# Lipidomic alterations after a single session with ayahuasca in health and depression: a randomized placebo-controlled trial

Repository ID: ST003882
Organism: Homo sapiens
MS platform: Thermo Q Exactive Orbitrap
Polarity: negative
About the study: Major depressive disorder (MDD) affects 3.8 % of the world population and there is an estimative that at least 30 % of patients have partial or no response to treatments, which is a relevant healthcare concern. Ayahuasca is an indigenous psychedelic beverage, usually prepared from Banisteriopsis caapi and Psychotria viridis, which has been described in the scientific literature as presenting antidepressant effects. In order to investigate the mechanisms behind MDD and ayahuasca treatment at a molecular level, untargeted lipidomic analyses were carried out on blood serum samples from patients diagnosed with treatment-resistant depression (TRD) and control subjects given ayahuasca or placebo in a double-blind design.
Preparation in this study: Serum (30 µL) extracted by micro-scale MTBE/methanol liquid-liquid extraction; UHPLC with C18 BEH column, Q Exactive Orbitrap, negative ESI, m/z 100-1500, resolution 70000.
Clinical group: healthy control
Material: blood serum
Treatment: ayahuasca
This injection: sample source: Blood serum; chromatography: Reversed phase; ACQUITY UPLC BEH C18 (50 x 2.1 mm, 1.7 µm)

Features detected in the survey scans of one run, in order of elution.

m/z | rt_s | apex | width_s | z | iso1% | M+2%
366.2707 | 719 | 4.6e5 | 95 | - | - | -
229.1808 | 719 | 3.5e5 | 74 | - | - | -
401.2544 | 719 | 2.7e5 | 79 | - | - | -
487.2546 | 719 | 2.7e5 | 35 | - | - | -
257.0520 | 719 | 2.1e5 | 10 | - | - | -
129.0306 | 719 | 1.7e5 | 6 | - | - | -
459.2603 | 720 | 4.4e5 | 85 | - | - | -
343.2124 | 720 | 3.6e5 | 101 | - | - | -
323.2208 | 720 | 3.5e5 | 74 | - | - | -
453.3950 | 720 | 3.4e5 | 92 | - | - | -
319.1398 | 720 | 2.8e5 | 99 | - | - | -
369.1915 | 720 | 2.6e5 | 53 | - | - | -
108.9965 | 720 | 2.6e5 | 27 | - | - | -
347.2077 | 720 | 2.5e5 | 19 | - | - | -
514.3048 | 720 | 2.3e5 | 12 | - | - | -
228.0408 | 720 | 2.2e5 | 7 | - | - | -
355.2126 | 720 | 2.2e5 | 24 | - | - | -
203.0298 | 720 | 2.1e5 | 10 | - | - | -
341.3060 | 720 | 2.1e5 | 9 | - | - | -
365.2362 | 720 | 2.0e5 | 12 | - | - | -
117.0557 | 720 | 1.9e5 | 6 | - | - | -
343.2489 | 720 | 1.8e5 | 10 | - | - | -
287.9942 | 720 | 1.8e5 | 4 | - | - | -
227.0925 | 720 | 4.7e5 | 94 | - | - | -
313.2385 | 720 | 4.2e5 | 92 | - | - | -
311.2592 | 720 | 3.3e5 | 48 | - | - | -
338.2395 | 720 | 3.0e5 | 114 | - | - | -
297.1347 | 720 | 2.6e5 | 27 | - | - | -
382.3409 | 720 | 2.4e5 | 20 | - | - | -
491.2491 | 720 | 2.3e5 | 8 | - | - | -
399.2387 | 721 | 3.3e5 | 81 | - | - | -
478.2295 | 721 | 2.6e5 | 12 | - | - | -
243.1965 | 721 | 2.5e5 | 12 | - | - | -
389.2901 | 721 | 2.5e5 | 44 | - | - | -
371.2802 | 721 | 2.4e5 | 39 | - | - | -
150.0019 | 721 | 2.1e5 | 12 | - | - | -
289.1293 | 722 | 4.6e5 | 92 | - | - | -
301.2021 | 722 | 4.1e5 | 82 | - | - | -
341.2697 | 722 | 3.8e5 | 112 | - | - | -
269.1395 | 722 | 3.3e5 | 93 | - | - | -
367.2853 | 722 | 3.2e5 | 60 | - | - | -
411.1791 | 722 | 3.1e5 | 59 | - | - | -
447.2236 | 722 | 3.0e5 | 81 | - | - | -
387.2390 | 722 | 2.8e5 | 5 | - | - | -
357.2283 | 722 | 2.8e5 | 92 | - | - | -
208.0155 | 722 | 2.6e5 | 30 | - | - | -
320.1099 | 722 | 2.6e5 | 22 | - | - | -
151.0764 | 722 | 1.8e5 | 12 | - | - | -
473.2391 | 723 | 4.3e5 | 61 | - | - | -
507.4780 | 723 | 4.0e5 | 43 | - | - | -
303.1450 | 723 | 3.8e5 | 130 | - | - | -
187.0612 | 723 | 3.2e5 | 15 | - | - | -
256.2001 | 723 | 3.1e5 | 88 | - | - | -
165.0668 | 723 | 2.8e5 | 35 | - | - | -
455.2653 | 723 | 2.5e5 | 9 | - | - | -
195.1027 | 723 | 2.3e5 | 25 | - | - | -
545.3328 | 723 | 2.3e5 | 4 | - | - | -
366.9934 | 723 | 2.1e5 | 5 | - | - | -
293.0802 | 723 | 1.9e5 | 5 | - | - | -
536.2719 | 723 | 1.8e5 | 5 | - | - | -
503.2497 | 723 | 1.7e5 | 4 | - | - | -
375.1663 | 723 | 4.7e5 | 87 | - | - | -
501.2707 | 723 | 2.6e5 | 46 | - | - | -
447.2707 | 723 | 2.3e5 | 9 | - | - | -
149.0608 | 723 | 2.0e5 | 12 | - | - | -
245.1758 | 723 | 1.9e5 | 8 | - | - | -
400.9983 | 723 | 1.8e5 | 6 | - | - | -
359.2076 | 724 | 4.3e5 | 88 | - | - | -
489.2705 | 724 | 4.1e5 | 53 | - | - | -
561.3266 | 724 | 3.5e5 | 73 | - | - | -
419.2651 | 724 | 3.3e5 | 69 | - | - | -
422.3021 | 724 | 2.9e5 | 58 | - | - | -
495.2246 | 724 | 2.8e5 | 7 | - | - | -
125.0972 | 724 | 2.7e5 | 98 | - | - | -
287.1138 | 725 | 4.3e5 | 93 | - | - | -
327.1450 | 725 | 3.9e5 | 86 | - | - | -
283.1552 | 725 | 3.9e5 | 97 | - | - | -
214.1531 | 725 | 3.3e5 | 57 | - | - | -
483.1733 | 725 | 2.6e5 | 52 | - | - | -
141.0224 | 725 | 2.5e5 | 3 | - | - | -
233.1031 | 725 | 2.5e5 | 6 | - | - | -
413.3270 | 725 | 2.4e5 | 9 | - | - | -
309.1533 | 725 | 2.3e5 | 8 | - | - | -
352.2127 | 725 | 2.0e5 | 7 | - | - | -
214.1894 | 725 | 1.9e5 | 17 | - | - | -
469.1581 | 725 | 1.7e5 | 5 | - | - | -
305.1758 | 726 | 3.7e5 | 86 | - | - | -
477.2703 | 726 | 3.3e5 | 51 | - | - | -
295.0953 | 726 | 2.5e5 | 22 | - | - | -
397.1624 | 726 | 2.4e5 | 9 | - | - | -
427.2339 | 726 | 2.2e5 | 6 | - | - | -
466.4343 | 726 | 1.9e5 | 5 | - | - | -
361.1506 | 726 | 1.6e5 | 8 | - | - | -
385.2233 | 726 | 3.8e5 | 41 | - | - | -
397.3321 | 726 | 3.8e5 | 77 | - | - | -
323.1687 | 726 | 2.2e5 | 12 | - | - | -
436.1820 | 726 | 1.8e5 | 6 | - | - | -
347.1712 | 727 | 4.2e5 | 89 | - | - | -
313.1749 | 727 | 3.5e5 | 71 | - | - | -
199.1340 | 727 | 3.5e5 | 84 | - | - | -
501.3069 | 727 | 2.6e5 | 56 | - | - | -
475.1748 | 727 | 2.3e5 | 16 | - | - | -
144.1110 | 727 | 2.2e5 | 7 | - | - | -
277.1294 | 727 | 1.8e5 | 7 | - | - | -
381.1322 | 727 | 1.8e5 | 5 | - | - | -
351.1580 | 727 | 1.8e5 | 8 | - | - | -
459.2964 | 727 | 1.7e5 | 11 | - | - | -
217.0138 | 728 | 3.2e5 | 9 | - | - | -
141.0225 | 728 | 2.6e5 | 3 | - | - | -
392.1564 | 728 | 2.6e5 | 13 | - | - | -
443.0456 | 728 | 2.2e5 | 6 | - | - | -
415.2702 | 728 | 2.1e5 | 11 | - | - | -
258.9842 | 728 | 2.0e5 | 8 | - | - | -
321.1554 | 728 | 3.7e5 | 23 | - | - | -
255.1603 | 728 | 2.9e5 | 84 | - | - | -
302.9988 | 728 | 2.8e5 | 12 | - | - | -
489.1913 | 728 | 2.1e5 | 23 | - | - | -
211.1339 | 729 | 3.8e5 | 102 | - | - | -
333.1919 | 729 | 3.3e5 | 84 | - | - | -
423.4210 | 729 | 3.0e5 | 21 | - | - | -
311.1500 | 729 | 2.7e5 | 30 | - | - | -
369.2644 | 729 | 2.7e5 | 34 | - | - | -
197.9631 | 729 | 2.6e5 | 34 | - | - | -
313.2749 | 729 | 2.6e5 | 25 | - | - | -
112.0768 | 729 | 2.4e5 | 14 | - | - | -
403.2700 | 730 | 3.9e5 | 36 | - | - | -
433.2443 | 730 | 3.8e5 | 95 | - | - | -
143.0349 | 730 | 3.1e5 | 51 | - | - | -
327.2177 | 730 | 2.6e5 | 64 | - | - | -
135.0452 | 730 | 2.4e5 | 22 | - | - | -
315.2540 | 730 | 2.3e5 | 27 | - | - | -
467.2051 | 730 | 2.3e5 | 27 | - | - | -
314.1686 | 730 | 2.2e5 | 20 | - | - | -
489.2335 | 730 | 2.0e5 | 9 | - | - | -
377.9666 | 730 | 2.0e5 | 12 | - | - | -
417.2495 | 731 | 3.7e5 | 71 | - | - | -
127.0401 | 731 | 2.7e5 | 99 | - | - | -
457.9989 | 731 | 2.1e5 | 10 | - | - | -
233.1030 | 731 | 1.9e5 | 12 | - | - | -
295.1535 | 731 | 1.9e5 | 8 | - | - | -
361.1871 | 731 | 4.6e5 | 78 | - | - | -
424.3877 | 731 | 2.4e5 | 6 | - | - | -
615.3235 | 731 | 2.1e5 | 8 | - | - | -
293.0800 | 731 | 1.9e5 | 9 | - | - | -
270.2522 | 732 | 3.5e5 | 95 | - | - | -
358.9617 | 732 | 2.3e5 | 12 | - | - | -
473.2797 | 733 | 4.6e5 | 57 | - | - | -
212.1292 | 733 | 4.1e5 | 92 | - | - | -
247.1187 | 733 | 2.7e5 | 6 | - | - | -
166.0874 | 733 | 2.0e5 | 4 | - | - | -
391.2338 | 733 | 1.8e5 | 6 | - | - | -
257.2123 | 733 | 3.8e5 | 101 | - | - | -
139.0765 | 733 | 3.2e5 | 88 | - | - | -
357.1558 | 733 | 3.0e5 | 29 | - | - | -
670.5736 | 733 | 2.8e5 | 35 | - | - | -
471.2596 | 733 | 2.4e5 | 14 | - | - | -
340.2937 | 733 | 2.4e5 | 56 | - | - | -
433.2081 | 734 | 4.2e5 | 81 | - | - | -
285.1345 | 734 | 4.2e5 | 84 | - | - | -
217.0137 | 734 | 3.1e5 | 5 | - | - | -
395.3529 | 734 | 2.4e5 | 14 | - | - | -
668.6028 | 734 | 2.2e5 | 17 | - | - | -
141.0921 | 734 | 2.1e5 | 11 | - | - | -
361.2234 | 735 | 4.3e5 | 96 | - | - | -
266.1515 | 735 | 3.7e5 | 74 | - | - | -
494.2243 | 735 | 3.0e5 | 41 | - | - | -
381.1322 | 735 | 2.5e5 | 26 | - | - | -
297.1705 | 735 | 2.4e5 | 11 | - | - | -
467.3741 | 735 | 2.4e5 | 6 | - | - | -
345.2283 | 736 | 4.7e5 | 73 | - | - | -
475.2550 | 736 | 4.4e5 | 78 | - | - | -
457.2449 | 736 | 4.2e5 | 45 | - | - | -
198.1135 | 736 | 3.5e5 | 100 | - | - | -
347.2075 | 736 | 2.7e5 | 21 | - | - | -
291.1450 | 736 | 2.2e5 | 9 | - | - | -
591.5716 | 736 | 2.2e5 | 9 | - | - | -
519.1490 | 736 | 3.4e5 | 72 | - | - | -
203.0296 | 736 | 3.0e5 | 9 | - | - | -
387.2390 | 736 | 2.7e5 | 14 | - | - | -
487.2544 | 736 | 2.4e5 | 25 | - | - | -
441.3222 | 736 | 2.0e5 | 8 | - | - | -
371.2437 | 736 | 1.9e5 | 11 | - | - | -
419.2283 | 737 | 4.6e5 | 63 | - | - | -
155.1077 | 737 | 4.3e5 | 89 | - | - | -
257.1760 | 737 | 3.1e5 | 97 | - | - | -
253.1434 | 737 | 3.0e5 | 94 | - | - | -
296.0655 | 737 | 2.9e5 | 104 | - | - | -
431.1919 | 737 | 2.8e5 | 15 | - | - | -
369.1682 | 737 | 2.5e5 | 16 | - | - | -
351.2519 | 737 | 2.5e5 | 18 | - | - | -
341.3061 | 737 | 2.3e5 | 8 | - | - | -
397.2240 | 737 | 1.8e5 | 11 | - | - | -
660.5532 | 738 | 4.2e5 | 66 | - | - | -
197.0820 | 738 | 2.9e5 | 12 | - | - | -
255.0877 | 738 | 2.8e5 | 58 | - | - | -
475.2907 | 738 | 2.7e5 | 26 | - | - | -
450.1981 | 738 | 2.7e5 | 38 | - | - | -
382.3409 | 738 | 2.4e5 | 8 | - | - | -
355.1762 | 738 | 2.2e5 | 7 | - | - | -
427.3067 | 738 | 2.1e5 | 5 | - | - | -
424.3882 | 738 | 2.0e5 | 4 | - | - | -
315.1810 | 738 | 4.6e5 | 90 | - | - | -
151.0400 | 738 | 3.4e5 | 137 | - | - | -
531.2814 | 738 | 2.9e5 | 23 | - | - | -
284.9906 | 738 | 2.5e5 | 24 | - | - | -
317.1241 | 738 | 2.3e5 | 7 | - | - | -
373.1507 | 738 | 1.9e5 | 7 | - | - | -
255.1239 | 739 | 4.6e5 | 85 | - | - | -
425.3274 | 739 | 3.6e5 | 90 | - | - | -
125.9948 | 739 | 3.3e5 | 103 | - | - | -
401.1815 | 739 | 3.2e5 | 98 | - | - | -
261.1344 | 739 | 3.2e5 | 49 | - | - | -
281.1744 | 739 | 2.2e5 | 17 | - | - | -
413.2905 | 739 | 1.7e5 | 9 | - | - | -
661.5480 | 740 | 2.8e5 | 60 | - | - | -
379.1975 | 740 | 2.7e5 | 53 | - | - | -
537.4885 | 740 | 2.0e5 | 20 | - | - | -
213.0155 | 741 | 4.0e5 | 76 | - | - | -
531.3171 | 741 | 3.1e5 | 48 | - | - | -
418.2152 | 741 | 3.0e5 | 26 | - | - | -
187.0612 | 741 | 2.5e5 | 5 | - | - | -
395.1663 | 741 | 2.1e5 | 9 | - | - | -
167.0713 | 741 | 2.0e5 | 5 | - | - | -
411.3481 | 741 | 4.5e5 | 72 | - | - | -
687.5718 | 741 | 3.4e5 | 59 | - | - | -
245.1394 | 741 | 3.2e5 | 107 | - | - | -
243.1965 | 741 | 2.7e5 | 46 | - | - | -
320.1098 | 741 | 2.5e5 | 45 | - | - | -
391.2340 | 741 | 1.6e5 | 8 | - | - | -
385.2597 | 742 | 2.8e5 | 81 | - | - | -
495.2243 | 742 | 2.6e5 | 9 | - | - | -
293.0800 | 742 | 2.1e5 | 12 | - | - | -
111.0452 | 742 | 2.1e5 | 13 | - | - | -
282.2521 | 742 | 2.0e5 | 4 | - | - | -
406.2711 | 742 | 1.6e5 | 7 | - | - | -
459.3273 | 743 | 4.2e5 | 134 | - | - | -
309.1737 | 743 | 4.1e5 | 67 | - | - | -
417.3225 | 743 | 3.9e5 | 89 | - | - | -
200.1737 | 743 | 3.6e5 | 89 | - | - | -
405.2131 | 743 | 3.5e5 | 56 | - | - | -
329.2333 | 743 | 3.2e5 | 79 | - | - | -
509.3534 | 743 | 2.4e5 | 5 | - | - | -
353.2158 | 743 | 2.3e5 | 16 | - | - | -
328.1842 | 743 | 2.0e5 | 7 | - | - | -
297.2070 | 743 | 1.9e5 | 4 | - | - | -
168.0302 | 743 | 1.9e5 | 6 | - | - | -
341.2333 | 744 | 4.4e5 | 87 | - | - | -
271.1553 | 744 | 3.0e5 | 65 | - | - | -
422.3019 | 744 | 2.9e5 | 23 | - | - | -
311.2229 | 744 | 3.0e5 | 26 | - | - | -
389.2905 | 744 | 2.4e5 | 18 | - | - | -
214.1895 | 744 | 2.4e5 | 6 | - | - | -
325.1650 | 744 | 2.1e5 | 7 | - | - | -
355.3219 | 744 | 2.0e5 | 6 | - | - | -
280.9789 | 744 | 1.9e5 | 22 | - | - | -
264.1606 | 744 | 1.8e5 | 7 | - | - | -
371.2801 | 745 | 2.6e5 | 27 | - | - | -
137.0608 | 745 | 2.1e5 | 32 | - | - | -
194.9886 | 745 | 2.0e5 | 6 | - | - | -
509.4207 | 745 | 1.6e5 | 5 | - | - | -
173.1182 | 746 | 4.2e5 | 92 | - | - | -
253.1072 | 746 | 2.8e5 | 37 | - | - | -
350.9477 | 746 | 2.6e5 | 31 | - | - | -
311.1500 | 746 | 2.6e5 | 17 | - | - | -
135.0451 | 746 | 2.5e5 | 17 | - | - | -
447.2710 | 746 | 2.5e5 | 8 | - | - | -
323.1688 | 746 | 1.8e5 | 7 | - | - | -
469.0289 | 746 | 1.7e5 | 7 | - | - | -
325.2384 | 746 | 3.9e5 | 76 | - | - | -
327.1906 | 746 | 3.6e5 | 59 | - | - | -
409.3321 | 746 | 2.7e5 | 48 | - | - | -
112.0768 | 746 | 2.3e5 | 34 | - | - | -
415.2702 | 746 | 2.1e5 | 4 | - | - | -
407.1476 | 746 | 2.0e5 | 5 | - | - | -
141.0537 | 746 | 1.6e5 | 7 | - | - | -
215.1289 | 747 | 4.4e5 | 84 | - | - | -
184.0979 | 747 | 3.6e5 | 109 | - | - | -
395.1838 | 747 | 2.3e5 | 6 | - | - | -
258.9843 | 747 | 2.3e5 | 5 | - | - | -
329.1970 | 747 | 2.1e5 | 14 | - | - | -
243.0873 | 748 | 3.3e5 | 115 | - | - | -
247.1186 | 748 | 2.4e5 | 12 | - | - | -
299.1133 | 748 | 2.3e5 | 12 | - | - | -
343.1397 | 748 | 2.2e5 | 15 | - | - | -
447.0350 | 748 | 1.9e5 | 4 | - | - | -
280.0404 | 748 | 1.8e5 | 14 | - | - | -
245.1757 | 748 | 1.7e5 | 6 | - | - | -
215.1652 | 749 | 4.0e5 | 83 | - | - | -
394.1735 | 749 | 3.8e5 | 111 | - | - | -
197.0820 | 749 | 3.0e5 | 27 | - | - | -
475.1747 | 749 | 2.4e5 | 22 | - | - | -
279.1637 | 749 | 2.4e5 | 19 | - | - | -
166.0873 | 749 | 2.2e5 | 43 | - | - | -
399.2750 | 749 | 2.0e5 | 8 | - | - | -
203.0926 | 749 | 2.8e5 | 34 | - | - | -
459.2238 | 749 | 2.4e5 | 20 | - | - | -
382.3409 | 749 | 2.1e5 | 18 | - | - | -
279.9180 | 750 | 4.3e5 | 7 | - | - | -
385.1873 | 750 | 3.7e5 | 87 | - | - | -
187.1340 | 750 | 3.6e5 | 73 | - | - | -
110.9758 | 750 | 2.9e5 | 59 | - | - | -
495.4418 | 750 | 2.8e5 | 21 | - | - | -
323.1264 | 750 | 2.3e5 | 7 | - | - | -
257.2395 | 750 | 2.1e5 | 10 | - | - | -
352.2130 | 750 | 2.1e5 | 9 | - | - | -
427.2339 | 750 | 2.1e5 | 12 | - | - | -
267.2330 | 750 | 1.7e5 | 9 | - | - | -
319.1763 | 751 | 3.6e5 | 96 | - | - | -
523.2557 | 751 | 2.7e5 | 12 | - | - | -
325.1421 | 751 | 2.7e5 | 63 | - | - | -
377.1822 | 751 | 2.7e5 | 7 | - | - | -
159.9755 | 751 | 1.9e5 | 23 | - | - | -
286.0031 | 751 | 1.8e5 | 9 | - | - | -
165.0669 | 752 | 2.3e5 | 33 | - | - | -
207.0662 | 752 | 2.2e5 | 10 | - | - | -
549.5249 | 752 | 2.2e5 | 19 | - | - | -
387.2389 | 752 | 2.0e5 | 21 | - | - | -
287.2230 | 752 | 2.0e5 | 7 | - | - | -
341.3062 | 752 | 2.0e5 | 14 | - | - | -
283.2282 | 752 | 2.8e5 | 92 | - | - | -
436.1824 | 752 | 2.4e5 | 7 | - | - | -
461.2755 | 752 | 2.2e5 | 6 | - | - | -
116.9209 | 752 | 1.9e5 | 4 | - | - | -
275.1135 | 752 | 1.7e5 | 7 | - | - | -
151.0763 | 752 | 1.7e5 | 11 | - | - | -
197.9633 | 753 | 2.7e5 | 12 | - | - | -
233.1030 | 753 | 2.6e5 | 30 | - | - | -
194.9886 | 753 | 2.3e5 | 14 | - | - | -
380.1574 | 753 | 2.2e5 | 12 | - | - | -
362.9817 | 753 | 2.0e5 | 11 | - | - | -
211.0590 | 754 | 2.4e5 | 4 | - | - | -
347.2075 | 754 | 2.2e5 | 11 | - | - | -
133.9917 | 754 | 3.3e5 | 92 | - | - | -
321.1112 | 754 | 2.5e5 | 84 | - | - | -
397.2238 | 754 | 1.9e5 | 11 | - | - | -
214.1894 | 754 | 1.8e5 | 6 | - | - | -
425.1946 | 754 | 1.7e5 | 4 | - | - | -
415.1741 | 754 | 1.5e5 | 5 | - | - | -
227.1290 | 755 | 4.5e5 | 106 | - | - | -
171.0663 | 755 | 3.2e5 | 125 | - | - | -
419.2400 | 755 | 2.3e5 | 5 | - | - | -
261.1707 | 755 | 2.1e5 | 12 | - | - | -
297.1705 | 755 | 1.7e5 | 6 | - | - | -
229.1444 | 756 | 4.2e5 | 89 | - | - | -
341.1370 | 756 | 3.4e5 | 79 | - | - | -
377.2182 | 756 | 2.7e5 | 47 | - | - | -
283.1183 | 756 | 2.6e5 | 16 | - | - | -
357.1558 | 756 | 2.5e5 | 19 | - | - | -
291.1452 | 756 | 2.3e5 | 3 | - | - | -
258.9840 | 756 | 2.0e5 | 5 | - | - | -
315.2539 | 756 | 2.0e5 | 20 | - | - | -
509.2520 | 756 | 2.0e5 | 6 | - | - | -
325.1059 | 756 | 1.9e5 | 8 | - | - | -
413.2910 | 756 | 1.9e5 | 11 | - | - | -
443.0455 | 756 | 1.8e5 | 6 | - | - | -
259.0824 | 756 | 1.7e5 | 14 | - | - | -
127.0765 | 757 | 3.6e5 | 101 | - | - | -
477.2702 | 757 | 2.6e5 | 15 | - | - | -
489.1913 | 757 | 2.1e5 | 4 | - | - | -
282.9806 | 757 | 1.6e5 | 4 | - | - | -
427.3063 | 757 | 1.6e5 | 6 | - | - | -
187.0613 | 757 | 2.8e5 | 16 | - | - | -
343.1400 | 757 | 2.6e5 | 9 | - | - | -
411.2154 | 757 | 2.3e5 | 14 | - | - | -
437.1944 | 757 | 1.6e5 | 6 | - | - | -
245.1757 | 757 | 1.6e5 | 5 | - | - | -
424.3877 | 758 | 1.8e5 | 9 | - | - | -
425.2762 | 759 | 2.4e5 | 8 | - | - | -
297.1346 | 759 | 2.2e5 | 19 | - | - | -
495.2248 | 759 | 2.0e5 | 7 | - | - | -
339.1212 | 759 | 1.7e5 | 12 | - | - | -
313.2023 | 759 | 1.6e5 | 5 | - | - | -
403.2699 | 760 | 2.6e5 | 38 | - | - | -
469.1576 | 760 | 2.6e5 | 30 | - | - | -
385.2234 | 760 | 2.3e5 | 20 | - | - | -
508.2395 | 760 | 2.1e5 | 14 | - | - | -
125.0607 | 760 | 2.0e5 | 11 | - | - | -
281.1745 | 760 | 1.6e5 | 6 | - | - | -
267.1238 | 761 | 2.6e5 | 24 | - | - | -
421.1634 | 761 | 2.3e5 | 14 | - | - | -
126.9050 | 761 | 2.2e5 | 9 | - | - | -
380.1571 | 761 | 2.2e5 | 6 | - | - | -
325.1651 | 761 | 2.2e5 | 5 | - | - | -
309.1533 | 761 | 2.0e5 | 6 | - | - | -
391.1528 | 761 | 1.6e5 | 7 | - | - | -
273.1711 | 761 | 1.5e5 | 8 | - | - | -
511.3306 | 762 | 2.0e5 | 5 | - | - | -
397.1995 | 762 | 1.9e5 | 11 | - | - | -
407.1478 | 762 | 1.7e5 | 9 | - | - | -
197.9631 | 762 | 1.6e5 | 9 | - | - | -
464.2138 | 762 | 1.6e5 | 7 | - | - | -
275.1139 | 762 | 1.5e5 | 12 | - | - | -
406.2713 | 762 | 1.4e5 | 5 | - | - | -
182.9499 | 763 | 2.1e5 | 24 | - | - | -
257.2397 | 763 | 2.1e5 | 8 | - | - | -
353.3059 | 763 | 1.9e5 | 12 | - | - | -
215.0097 | 763 | 1.6e5 | 14 | - | - | -
277.1292 | 763 | 1.5e5 | 10 | - | - | -
125.0431 | 764 | 2.1e5 | 6 | - | - | -
549.5246 | 764 | 1.7e5 | 9 | - | - | -
